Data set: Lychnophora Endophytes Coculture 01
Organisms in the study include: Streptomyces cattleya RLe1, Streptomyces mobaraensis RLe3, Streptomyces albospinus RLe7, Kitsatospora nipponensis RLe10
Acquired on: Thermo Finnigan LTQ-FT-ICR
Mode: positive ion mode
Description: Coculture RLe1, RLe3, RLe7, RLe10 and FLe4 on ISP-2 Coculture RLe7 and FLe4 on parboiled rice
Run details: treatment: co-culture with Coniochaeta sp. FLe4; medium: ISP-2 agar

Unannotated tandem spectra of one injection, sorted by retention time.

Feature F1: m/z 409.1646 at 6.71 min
397.9255   5 / 393.3346   48 / 392.3961   14 / 391.2134   13 / 390.2342   8 /
389.2782   14 / 379.2061   3 / 376.3074   9 / 375.2227   2 / 367.3753   11 /
363.2698   2 / 362.2386   2 / 361.3406   3 / 350.3566   6 / 348.4024   3 /
322.3640   4 / 321.3579   10 / 320.3468   100 / 290.1622   9 / 289.1400   19 /
233.1699   2 / 229.1991   3

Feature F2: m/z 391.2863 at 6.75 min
375.2172   10 / 374.1919   100 / 373.3103   6 / 372.2056   3 / 356.0828   3 /
329.1490   10 / 302.2733   4 / 298.0270   2 / 296.9556   4 / 279.0228   9 /
260.9122   8 / 182.2025   2 / 166.9694   4 / 162.1150   16 / 149.0132   19 /
144.0463   6 / 112.9590   10

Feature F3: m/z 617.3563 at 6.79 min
601.3795   14 / 600.3024   51 / 599.3187   86 / 598.3820   20 / 597.1844   24 /
585.2509   11 / 584.2964   35 / 583.5900   13 / 575.6529   6 / 572.2941   14 /
571.1935   19 / 570.2341   6 / 568.6528   6 / 528.4802   5 / 527.5264   6 /
519.3737   75 / 518.3080   9 / 516.2974   8 / 501.2519   19 / 500.2901   31 /
444.3411   5 / 438.1606   6 / 437.2473   18 / 423.2367   5 / 419.2992   100 /
418.3137   91 / 417.3493   9 / 402.2577   6 / 401.2594   52 / 400.1353   62 /
319.2952   7 / 318.2136   6 / 301.2220   7 / 243.0587   9 / 201.2498   9 /
200.2038   39

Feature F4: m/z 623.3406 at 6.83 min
608.3754   8 / 607.3506   26 / 606.3101   81 / 593.3390   2 / 525.3539   7 /
524.3513   28 / 523.3442   100 / 507.3592   4 / 506.2887   10 / 441.2982   4 /
425.2991   3 / 424.2649   13 / 423.2876   57 / 407.2882   3 / 406.2708   12 /
405.2673   4 / 324.2523   4 / 323.2049   26 / 306.2163   5 / 223.1047   6

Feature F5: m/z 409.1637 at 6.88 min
398.1187   5 / 394.2902   3 / 393.3541   46 / 392.3245   13 / 391.2909   11 /
390.3459   9 / 389.2134   13 / 379.2582   2 / 376.3524   8 / 375.2924   3 /
374.3474   3 / 367.4242   8 / 361.3880   2 / 358.4226   6 / 351.1155   2 /
350.2337   5 / 338.3908   10 / 321.3908   8 / 320.3706   100 / 319.3798   3 /
311.8516   2 / 290.8455   2 / 290.0875   8 / 289.0966   18 / 233.1330   3 /
229.2223   2

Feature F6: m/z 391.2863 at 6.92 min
375.2109   10 / 374.1685   100 / 373.3213   7 / 372.2376   3 / 371.2155   2 /
356.1978   2 / 329.1561   9 / 328.3784   2 / 302.1675   3 / 297.9937   2 /
296.9653   3 / 279.0194   8 / 260.8695   8 / 215.2024   2 / 200.1637   2 /
182.1377   3 / 166.9748   3 / 162.0654   17 / 149.0877   17 / 144.0608   6 /
112.9527   10

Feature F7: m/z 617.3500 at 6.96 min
601.3257   15 / 600.2736   52 / 599.3198   100 / 598.2803   24 / 597.3132   25 /
596.7018   5 / 585.2495   14 / 584.2551   38 / 583.4293   11 / 580.3551   5 /
575.8820   5 / 572.3927   10 / 571.3452   14 / 570.7326   6 / 568.8085   8 /
527.4781   5 / 519.3674   85 / 518.3199   9 / 516.3455   12 / 501.3012   22 /
500.3028   34 / 438.2249   6 / 437.2384   25 / 419.2770   92 / 418.3324   81 /
417.2655   10 / 415.0965   5 / 402.3815   6 / 401.2601   54 / 400.1897   55 /
319.3498   6 / 301.2018   7 / 300.2002   6 / 243.1056   9 / 201.2214   12 /
200.1156   37

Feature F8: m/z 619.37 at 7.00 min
603.3904   6 / 602.3439   11 / 601.3628   22 / 600.3072   28 / 599.3541   26 /
598.6328   4 / 586.3090   5 / 585.1571   5 / 540.3604   13 / 539.6624   3 /
523.3035   38 / 522.5523   4 / 521.2887   4 / 520.3978   25 / 519.3868   100 /
518.3115   3 / 502.3930   4 / 501.2814   7 / 500.2845   12 / 438.2285   5 /
437.1978   7 / 434.3707   3 / 423.3018   8 / 420.2870   13 / 419.2846   59 /
418.3321   34 / 417.3126   4 / 410.3060   5 / 409.2199   47 / 402.2751   9 /
401.2597   37 / 400.1882   29 / 386.2353   3 / 319.2993   6 / 201.1746   5 /
200.1235   10

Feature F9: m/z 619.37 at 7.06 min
603.2349   6 / 602.2156   11 / 601.2692   19 / 600.2780   25 / 599.3677   29 /
598.6851   4 / 587.3986   3 / 585.2015   9 / 540.3188   14 / 529.1410   3 /
523.4062   35 / 522.4834   5 / 521.4500   4 / 520.4052   24 / 519.3967   100 /
518.4958   7 / 502.3271   3 / 501.2902   7 / 500.3322   13 / 499.7174   3 /
441.3521   3 / 438.2794   4 / 437.3173   8 / 423.2975   7 / 420.3225   11 /
419.2802   53 / 418.3372   31 / 417.4654   4 / 410.3332   3 / 409.1952   46 /
402.2726   7 / 401.2737   39 / 400.2059   29 / 319.2387   6 / 201.1013   4 /
200.1039   9

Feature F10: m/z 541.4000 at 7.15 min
526.2444   9 / 525.2225   40 / 524.2289   45 / 523.2653   63 / 522.2677   100 /
521.2915   94 / 507.2092   11 / 504.3098   10 / 503.2570   10 / 501.8940   22 /
496.2870   9 / 495.0482   10 / 492.9202   14 / 483.2852   11 / 458.7061   15 /
451.0310   9 / 450.2017   15 / 449.1885   10 / 441.3242   12 / 440.3586   19 /
423.1810   8 / 421.9372   11 / 420.2393   34 / 409.2371   21 / 407.2001   14 /
367.2227   10 / 365.1395   13 / 350.2423   8 / 349.1367   32 / 348.2079   39 /
347.1481   11 / 299.1548   15 / 291.0242   41 / 233.0523   46 / 200.1166   34 /
175.0265   48

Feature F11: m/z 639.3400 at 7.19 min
623.3464   21 / 622.2910   45 / 621.3214   31 / 620.2653   25 / 619.3148   21 /
608.3733   7 / 607.3868   29 / 606.3814   79 / 605.3912   15 / 597.9614   17 /
592.2789   6 / 588.9666   9 / 542.5178   5 / 541.3270   28 / 540.3425   100 /
539.3538   36 / 538.5747   9 / 537.3822   6 / 524.3383   10 / 523.3020   20 /
522.3840   11 / 521.4084   5 / 520.2299   6 / 441.2948   14 / 440.2460   55 /
439.2387   48 / 424.2356   6 / 423.2977   22 / 422.2728   46 / 421.2754   19 /
409.2856   6 / 340.2524   13 / 339.2310   7 / 323.2762   5 / 322.1878   5 /
240.2123   6

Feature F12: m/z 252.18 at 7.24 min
235.1423   16 / 234.2605   6 / 233.1234   8 / 232.1176   3 / 219.1247   4 /
203.1491   3 / 202.1713   4 / 201.1439   39 / 193.1269   6 / 187.2055   3 /
186.1420   12 / 185.1271   100 / 180.1421   3 / 179.1342   2 / 168.1199   5 /
139.0301   10 / 119.0994   24 / 102.1206   13 / 101.1018   8 / 86.0662   3 /
85.0675   5

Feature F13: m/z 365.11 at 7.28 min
356.1050   3 / 355.0573   4 / 354.1190   6 / 349.2759   7 / 348.2270   15 /
347.1737   62 / 346.2392   18 / 345.2362   30 / 337.3866   2 / 335.1719   8 /
331.3356   2 / 329.3450   3 / 319.3596   4 / 317.0958   3 / 307.1619   2 /
306.1385   11 / 305.1201   86 / 296.8398   3 / 283.3307   2 / 282.0457   2 /
276.1786   3 / 274.8320   6 / 273.2366   4 / 266.1436   3 / 265.0105   8 /
251.2198   4 / 249.1918   2 / 247.9106   8 / 246.7873   64 / 218.1950   4 /
205.1650   3 / 204.1168   7 / 203.0483   100 / 184.9435   9 / 149.0950   10 /
98.9628   25

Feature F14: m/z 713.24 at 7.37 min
697.2621   4 / 696.2699   11 / 695.3103   26 / 694.3486   18 / 693.4052   38 /
692.5203   15 / 687.1178   2 / 678.3683   2 / 677.2985   2 / 624.2702   4 /
623.2551   12 / 593.2399   10 / 575.3114   3 / 573.3907   2 / 523.2987   4 /
522.2589   23 / 521.2463   100 / 504.2864   4 / 503.2799   17 / 485.2993   5 /
319.3267   3

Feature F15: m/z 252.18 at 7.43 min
243.8384   3 / 243.0087   4 / 241.9156   4 / 240.9500   2 / 235.1498   14 /
234.2057   4 / 233.1622   9 / 232.0862   3 / 219.1886   4 / 203.1674   4 /
202.1140   5 / 201.1293   42 / 195.0895   2 / 193.1454   4 / 187.1505   3 /
186.1495   13 / 185.1110   100 / 182.1407   2 / 180.1281   4 / 179.0719   3 /
175.2081   2 / 168.1799   5 / 139.0080   11 / 119.1035   26 / 101.0810   6 /
86.1147   2 / 85.1122   4 / 84.0753   54

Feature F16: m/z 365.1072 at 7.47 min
355.4308   5 / 354.4046   8 / 349.2532   5 / 348.0789   14 / 347.1752   57 /
346.3139   19 / 345.2072   29 / 337.1280   3 / 335.1339   6 / 333.1692   2 /
329.2672   3 / 319.2936   3 / 317.1794   2 / 307.0878   3 / 306.1481   12 /
305.1087   91 / 275.9787   3 / 275.0938   4 / 266.2533   2 / 265.1028   9 /
251.1295   4 / 249.0422   3 / 247.9127   8 / 246.9155   51 / 246.2387   9 /
245.2421   4 / 244.2831   3 / 231.2033   2 / 204.1369   7 / 203.0253   100 /
185.0506   10 / 149.0393   10 / 100.1197   2 / 98.9845   23

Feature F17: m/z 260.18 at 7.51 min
244.1357   3 / 243.1662   8 / 242.3063   5 / 241.1087   4 / 240.2106   2 /
225.1831   2 / 203.2043   3 / 202.1246   11 / 201.1340   100 / 186.0904   4 /
185.0428   35 / 175.0909   3 / 149.1469   17 / 148.0423   4 / 147.1828   3 /
131.1485   4 / 84.0721   6

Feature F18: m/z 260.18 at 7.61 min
244.2459   3 / 243.1720   8 / 241.2189   4 / 203.0647   3 / 202.1320   11 /
201.1118   100 / 186.0916   4 / 185.0529   31 / 149.0790   15 / 148.0953   4 /
147.1479   3 / 131.1385   4 / 129.1316   2 / 119.1519   3 / 86.0811   2 /
84.0514   5

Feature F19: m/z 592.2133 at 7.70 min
578.3350   4 / 577.3901   4 / 576.5132   5 / 575.3816   8 / 574.2033   6 /
573.2247   5 / 540.3120   3 / 495.3095   13 / 458.1620   5 / 457.1683   19 /
456.1711   100 / 438.1771   4 / 431.1098   4 / 430.1563   7 / 423.2840   4 /
395.2705   8 / 371.0877   2 / 356.1920   2 / 355.1173   15 / 323.1796   2 /
295.2833   3 / 163.1585   2 / 162.0718   20 / 137.1100   10

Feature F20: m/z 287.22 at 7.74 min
278.3131   8 / 276.8949   16 / 276.0412   8 / 272.1159   19 / 271.1286   37 /
270.1885   27 / 269.1515   26 / 268.1998   23 / 267.1327   30 / 259.1590   6 /
258.2149   5 / 257.2382   9 / 256.2667   5 / 255.1045   4 / 254.1422   10 /
242.2742   6 / 241.2251   6 / 240.2813   6 / 229.2092   6 / 227.1292   5 /
226.1903   5 / 225.0214   6 / 223.1082   8 / 211.2133   7 / 201.1231   6 /
199.9882   5 / 198.9929   59 / 197.1399   5 / 189.1610   19 / 187.0710   6 /
185.1320   5 / 175.2241   100 / 168.9915   6 / 157.1143   8 / 116.0672   15 /
111.0656   7

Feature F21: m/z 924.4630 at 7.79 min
908.4802   14 / 907.4857   43 / 906.4436   100 / 904.5114   6 / 890.4753   2 /
889.5150   4 / 888.4967   5 / 863.5505   3 / 862.5328   4 / 726.3127   3 /
725.2943   9 / 708.4003   2 / 707.2950   6 / 690.4208   2 / 689.2997   6 /
671.3019   4 / 653.3099   2

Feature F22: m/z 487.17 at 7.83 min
471.3202   10 / 470.2864   61 / 469.1994   59 / 468.2736   81 / 467.2568   51 /
456.1492   71 / 452.3797   6 / 451.3409   7 / 449.2603   9 / 444.9074   6 /
427.1661   6 / 407.2269   6 / 402.2960   7 / 401.3278   7 / 399.3313   7 /
398.3119   78 / 397.0893   7 / 395.8886   7 / 389.4327   9 / 387.3101   5 /
386.2478   6 / 372.2580   6 / 365.2399   12 / 354.2975   26 / 336.1455   19 /
329.2166   59 / 328.1636   12 / 325.1372   100 / 320.2602   6 / 311.2054   10 /
310.3016   18 / 307.1907   10 / 271.1157   7 / 174.1208   18 / 164.1603   9 /
162.0896   25

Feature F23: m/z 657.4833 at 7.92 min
641.5785   6 / 640.3503   22 / 639.3151   36 / 638.3018   90 / 637.2533   100 /
626.3849   5 / 625.4053   13 / 624.3738   21 / 623.3737   66 / 622.4025   9 /
621.2959   10 / 620.2511   17 / 607.3510   6 / 558.2870   6 / 557.2981   10 /
556.3286   36 / 555.3179   27 / 554.2089   5 / 542.3628   6 / 541.3182   8 /
540.3316   25 / 539.3137   9 / 538.3214   33 / 537.4633   9 / 523.2581   7 /
465.0970   5 / 456.2310   12 / 455.2745   5 / 440.2361   12 / 439.2601   7 /
438.2782   12 / 407.2326   8 / 349.0426   13 / 291.0697   14 / 233.2043   13 /
175.0445   11

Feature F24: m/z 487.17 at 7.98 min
471.3461   8 / 470.2353   58 / 469.2448   49 / 468.3906   62 / 467.4684   45 /
466.6786   8 / 458.4047   5 / 456.1466   54 / 452.2141   7 / 451.2723   6 /
450.2223   5 / 449.2300   8 / 438.4277   8 / 408.0685   5 / 398.3391   66 /
397.0848   5 / 389.2287   5 / 387.2330   6 / 373.3138   5 / 367.2639   5 /
365.1148   9 / 354.2883   19 / 336.1420   19 / 329.1393   49 / 328.1412   14 /
324.9813   100 / 311.2100   8 / 310.2543   11 / 307.2958   11 / 306.2151   5 /
278.0760   5 / 245.1042   6 / 174.1981   16 / 164.0950   10 / 162.1263   22 /
145.0817   7

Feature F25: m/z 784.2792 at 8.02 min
768.3694   7 / 767.2809   34 / 766.2936   100 / 765.4001   43 / 764.2450   17 /
758.2858   2 / 757.2460   3 / 752.2925   2 / 751.3480   4 / 749.5123   2 /
748.4427   3 / 686.3661   4 / 685.4386   12 / 649.2537   11 / 648.2819   40 /
630.2045   9 / 623.4358   6 / 609.4498   4 / 608.5122   3 / 607.4504   6 /
606.4511   4 / 605.2034   9 / 604.0889   39 / 585.4305   3 / 485.3463   3 /
468.1580   9 / 457.3342   3 / 456.2043   20 / 430.2617   3 / 354.2772   5 /
330.2555   3 / 329.1423   44 / 328.1414   17 / 312.1855   2 / 311.1395   15 /
310.1804   4

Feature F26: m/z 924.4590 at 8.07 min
908.5543   13 / 907.4791   43 / 906.4241   100 / 904.4478   5 / 890.5076   2 /
889.4720   4 / 888.5020   6 / 863.5491   3 / 862.5060   4 / 726.2906   3 /
725.2435   10 / 707.2998   6 / 689.2924   5 / 671.3147   3

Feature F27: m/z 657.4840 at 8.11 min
641.9401   5 / 640.3813   14 / 639.3669   45 / 638.3284   97 / 637.2722   100 /
625.3281   15 / 624.3827   25 / 623.4175   70 / 622.5540   14 / 621.3439   8 /
620.3523   18 / 619.6262   5 / 607.2922   7 / 557.3765   11 / 556.3213   42 /
555.2917   26 / 542.3776   10 / 541.3691   9 / 540.3561   26 / 539.3738   8 /
538.3092   35 / 537.3078   8 / 523.2723   7 / 493.2993   6 / 457.3996   6 /
456.2579   12 / 455.2882   7 / 440.2757   11 / 439.2384   5 / 438.2492   13 /
407.0425   8 / 401.3764   7 / 349.0150   12 / 291.1508   14 / 233.0150   16 /
175.1341   12

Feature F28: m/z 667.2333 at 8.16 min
653.8849   3 / 651.2614   9 / 650.2017   11 / 649.1974   11 / 648.2183   19 /
637.3160   26 / 636.3182   6 / 635.3252   3 / 633.1818   2 / 628.9703   3 /
628.0717   15 / 619.8857   4 / 619.0226   7 / 570.4194   2 / 567.4392   2 /
538.3990   3 / 536.2792   3 / 521.3699   3 / 504.8033   6 / 487.8904   10 /
486.8604   100 / 486.0849   19 / 430.1653   5 / 429.0925   16 / 426.1559   8 /
409.2174   5 / 408.1859   7 / 355.1595   2 / 354.2760   3 / 326.1026   4 /
325.0091   41

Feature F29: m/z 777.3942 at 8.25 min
761.2958   3 / 760.3696   5 / 759.2960   11 / 679.4209   3 / 677.3594   3 /
604.4512   4 / 603.4260   15 / 602.4265   27 / 601.4497   100 / 595.3864   3 /
585.3656   2 / 578.2948   13 / 577.2843   44 / 559.2977   6 / 437.2571   5 /
419.2797   8 / 403.3174   2 / 402.2654   19 / 401.2624   89 / 385.2834   2 /
377.2040   10 / 359.2125   5 / 201.1107   6

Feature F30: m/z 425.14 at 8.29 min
414.4864   14 / 413.6996   20 / 409.3865   9 / 408.2677   40 / 407.2101   99 /
406.2115   74 / 405.1341   100 / 393.8675   6 / 387.2483   6 / 381.2650   15 /
380.2455   64 / 379.2263   71 / 378.1923   9 / 367.3606   11 / 366.3151   21 /
365.2184   20 / 361.2510   7 / 355.9884   9 / 345.1500   12 / 335.9229   14 /
334.8775   16 / 334.1015   17 / 329.2831   6 / 328.3669   11 / 327.2206   6 /
324.1976   13 / 310.1765   8 / 303.2089   8 / 295.2318   6 / 291.0585   9 /
252.2356   10 / 247.1276   27 / 245.1173   10 / 244.1082   7 / 243.1106   13 /
233.1734   13

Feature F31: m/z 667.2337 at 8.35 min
653.5496   2 / 652.3586   2 / 651.2786   8 / 650.2715   14 / 649.2531   14 /
648.2622   20 / 647.5953   2 / 637.3646   26 / 636.5294   10 / 635.4008   4 /
629.0242   4 / 628.0825   14 / 619.7925   3 / 618.9826   9 / 570.4145   2 /
538.3671   3 / 537.4785   3 / 536.1989   4 / 521.2287   3 / 504.8318   5 /
487.9447   8 / 486.8422   100 / 486.0374   16 / 430.1692   3 / 429.0811   15 /
426.1249   8 / 409.2557   6 / 408.1823   6 / 355.2165   3 / 354.2125   4 /
326.1015   2 / 324.9861   38

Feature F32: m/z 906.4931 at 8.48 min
890.4335   100 / 888.4309   9 / 887.4093   5 / 886.4371   4 / 885.7845   2 /
872.4573   2 / 864.6071   3 / 862.4486   10 / 846.4855   10 / 826.4706   2 /
819.3807   3 / 803.4288   5 / 764.5177   3 / 743.2405   4 / 726.3177   4 /
725.2694   16 / 708.3176   4 / 707.2465   15 / 690.3720   6 / 689.3937   15 /
688.7189   4 / 672.3798   3 / 671.2836   13 / 654.4322   2 / 653.3870   7 /
319.2173   2

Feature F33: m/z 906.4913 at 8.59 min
890.5044   100 / 889.5690   6 / 888.3845   9 / 887.3689   4 / 886.3359   6 /
885.4325   2 / 872.4166   3 / 871.1777   2 / 864.5043   3 / 862.5131   8 /
846.5122   12 / 826.3195   3 / 819.4045   2 / 803.3826   5 / 764.4865   2 /
743.3381   4 / 726.3099   7 / 725.1868   15 / 708.3351   6 / 707.2511   17 /
690.3038   7 / 689.2654   19 / 672.3612   5 / 671.3043   13 / 654.3257   3 /
653.2685   6 / 635.3693   3 / 627.3169   2

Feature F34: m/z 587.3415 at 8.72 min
570.3995   8 / 569.3742   18 / 568.4431   14 / 567.3130   33 / 541.2930   3 /
523.1959   4 / 522.2396   11 / 521.2144   20 / 502.3394   5 / 487.4283   4 /
485.3326   4 / 483.3173   3 / 469.2628   4 / 467.2623   8 / 409.1543   3 /
405.2871   4 / 403.3014   6 / 402.2831   12 / 401.2811   57 / 388.2923   15 /
387.2593   89 / 386.3099   21 / 385.2746   100 / 365.1661   3 / 319.3000   6 /
305.2595   4 / 303.2880   4 / 301.2392   6 / 287.2575   3 / 285.1568   5 /
283.0868   5 / 267.2368   5 / 201.0925   13 / 200.1331   8 / 187.2056   8 /
166.2141   4

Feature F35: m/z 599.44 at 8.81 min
583.4807   3 / 501.3419   4 / 500.2363   10 / 483.2642   4 / 419.2303   2 /
401.2657   100 / 319.3625   3 / 301.1904   5 / 283.1620   6 / 201.1208   14 /
166.1790   4

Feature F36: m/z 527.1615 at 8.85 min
510.2423   10 / 509.2029   21 / 508.2252   16 / 507.2277   16 / 482.4811   3 /
468.2092   8 / 467.2056   41 / 443.3784   2 / 437.1296   2 / 409.2397   2 /
366.2690   8 / 365.1635   62 / 354.3882   2 / 349.2106   3 / 348.1675   14 /
347.1087   100 / 333.2690   2 / 320.3749   3 / 305.1924   5

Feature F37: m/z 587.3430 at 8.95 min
571.5065   3 / 570.3402   10 / 569.3153   19 / 568.2818   17 / 567.3383   29 /
566.6921   6 / 522.2122   13 / 521.1896   18 / 503.4107   4 / 502.2656   5 /
487.4228   5 / 485.2914   4 / 483.2253   5 / 469.2810   3 / 468.3840   4 /
467.2938   6 / 419.3039   4 / 405.2783   5 / 403.3241   7 / 402.3620   12 /
401.2865   59 / 388.3013   15 / 387.2612   92 / 386.2969   23 / 385.2846   100 /
365.2724   3 / 319.2752   6 / 305.2712   5 / 301.1595   7 / 285.2715   6 /
283.2281   5 / 267.1489   5 / 219.0849   3 / 201.2005   15 / 200.0102   10 /
187.1012   9

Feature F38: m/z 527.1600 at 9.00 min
510.2739   10 / 509.2426   25 / 508.2240   14 / 507.1371   18 / 469.2815   3 /
468.1918   8 / 467.1871   44 / 437.2452   3 / 435.3160   2 / 409.2295   3 /
407.2633   2 / 406.2781   2 / 366.2979   8 / 365.1604   65 / 349.2290   4 /
348.1264   13 / 347.1003   100 / 333.2364   3 / 320.3468   2 / 305.1871   5

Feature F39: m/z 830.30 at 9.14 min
810.1882   3 / 715.3107   4 / 666.9257   3 / 655.2868   22 / 654.2766   100 /
652.2869   6 / 648.9420   10 / 648.3189   3 / 639.4297   3 / 486.9142   7 /
486.1578   2 / 325.0419   3

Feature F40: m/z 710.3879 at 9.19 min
695.8745   26 / 694.3894   10 / 693.4128   31 / 692.4403   100 / 691.4857   21 /
690.5000   15 / 689.8846   10 / 676.4077   5 / 675.3918   6 / 674.4006   9 /
673.3296   3 / 665.3063   4 / 662.6184   5 / 661.8351   72 / 656.6291   6 /
655.8391   32 / 636.5345   4 / 600.5753   3 / 593.2969   3 / 592.3259   4 /
575.3108   4 / 574.3106   11 / 573.5565   4 / 572.3561   6 / 556.2418   8 /
518.3933   7 / 510.3024   6 / 400.3431   4 / 374.2011   7 / 373.2403   7 /
367.2963   3 / 366.1638   14 / 365.1496   14 / 356.1387   5 / 319.2485   14 /
200.1665   4
